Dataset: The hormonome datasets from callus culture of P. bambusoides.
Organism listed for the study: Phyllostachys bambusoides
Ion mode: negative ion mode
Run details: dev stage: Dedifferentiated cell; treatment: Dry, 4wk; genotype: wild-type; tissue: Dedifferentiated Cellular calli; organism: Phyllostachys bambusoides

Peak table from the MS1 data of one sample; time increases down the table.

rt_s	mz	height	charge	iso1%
870	269.082	2.6e3	-	-
872	214.088	1.5e3	-	-
872	209.101	1.1e3	-	-
873	214.152	1.2e3	-	-
874	214.003	1.7e3	-	-
874	213.952	6.7e2	-	-
876	214.117	6.3e4	-	-
876	209.013	1.6e3	-	-
877	209.094	3.9e3	-	-
878	214.072	2.5e3	-	-
878	214.134	1.6e3	-	-
881	208.985	1.5e3	-	-
881	214.145	5.8e5	-	-
881	209.077	1.9e3	-	-
885	209.021	1.0e3	-	-
888	209.067	1.3e4	-	-
889	214.072	9.7e2	-	-
891	214.063	1.8e3	-	-
893	209.101	1.7e4	-	-
896	209.155	1.1e3	-	-
896	214.109	2.9e4	-	-
899	209.013	1.3e3	-	-
900	214.072	1.3e3	-	-
900	214.080	1.1e3	-	-
904	209.082	2.9e4	-	-
908	209.013	1.2e3	-	-
908	214.117	2.0e4	-	-
910	214.149	1.0e6	-	-
913	209.119	4.8e4	-	-
913	214.003	1.6e3	-	-
914	209.155	1.4e3	-	-
916	214.135	6.7e2	-	-
917	209.013	1.0e3	-	-
920	214.063	1.4e3	-	-
920	214.080	1.1e3	-	-
921	209.101	8.4e2	-	-
923	214.091	2.3e3	-	-
924	209.014	1.4e3	-	-
925	208.985	1.5e3	-	-
928	214.072	1.2e3	-	-
930	208.984	1.2e3	-	-
930	214.003	1.7e3	-	-
931	209.020	8.3e2	-	-
932	214.081	1.2e3	-	-
933	209.057	1.8e3	-	-
936	214.080	1.2e3	-	-
936	209.101	9.4e2	-	-
937	209.155	1.1e3	-	-
938	214.036	8.0e2	-	-
939	214.072	9.7e2	-	-
942	209.057	1.9e3	-	-
944	209.155	1.3e3	-	-
945	214.072	8.6e2	-	-
946	214.063	2.2e3	-	-
949	208.985	1.5e3	-	-
950	214.081	8.6e2	-	-
953	214.072	1.4e3	-	-
954	214.003	1.8e3	-	-
955	214.081	1.5e3	-	-
956	208.985	1.8e3	-	-
956	209.013	1.7e3	-	-
957	209.155	9.9e2	-	-
958	209.056	1.6e3	-	-
959	214.182	1.5e3	-	-
962	214.063	1.8e3	-	-
962	214.003	1.5e3	-	-
962	214.150	1.2e3	-	-
963	208.936	4.9e2	-	-
964	209.155	1.4e3	-	-
965	209.072	3.5e3	-	-
966	209.082	4.5e5	-	-
966	209.101	1.6e5	-	-
969	209.013	1.3e3	-	-
970	214.154	1.2e3	-	-
972	214.072	1.5e3	-	-
972	214.149	8.7e2	-	-
973	209.155	1.6e3	-	-
980	209.021	9.6e2	-	-
981	208.984	1.4e3	-	-
981	209.014	9.9e2	-	-
982	214.063	1.5e3	-	-
982	214.036	1.1e3	-	-
982	214.003	2.0e3	-	-
983	213.952	9.3e2	-	-
983	208.940	3.8e3	-	-
985	214.072	1.5e3	-	-
986	208.985	1.1e3	-	-
987	214.145	6.5e4	-	-
990	209.014	1.4e3	-	-
990	209.155	1.3e3	-	-
991	214.072	1.6e3	-	-
992	214.080	1.4e3	-	-
992	208.985	1.3e3	-	-
994	209.021	1.3e3	-	-
998	209.020	1.0e3	-	-
999	213.952	9.7e2	-	-
999	209.057	2.2e3	-	-
1001	209.046	6.4e3	-	-
1001	214.153	3.0e3	-	-
1002	214.080	1.2e3	-	-
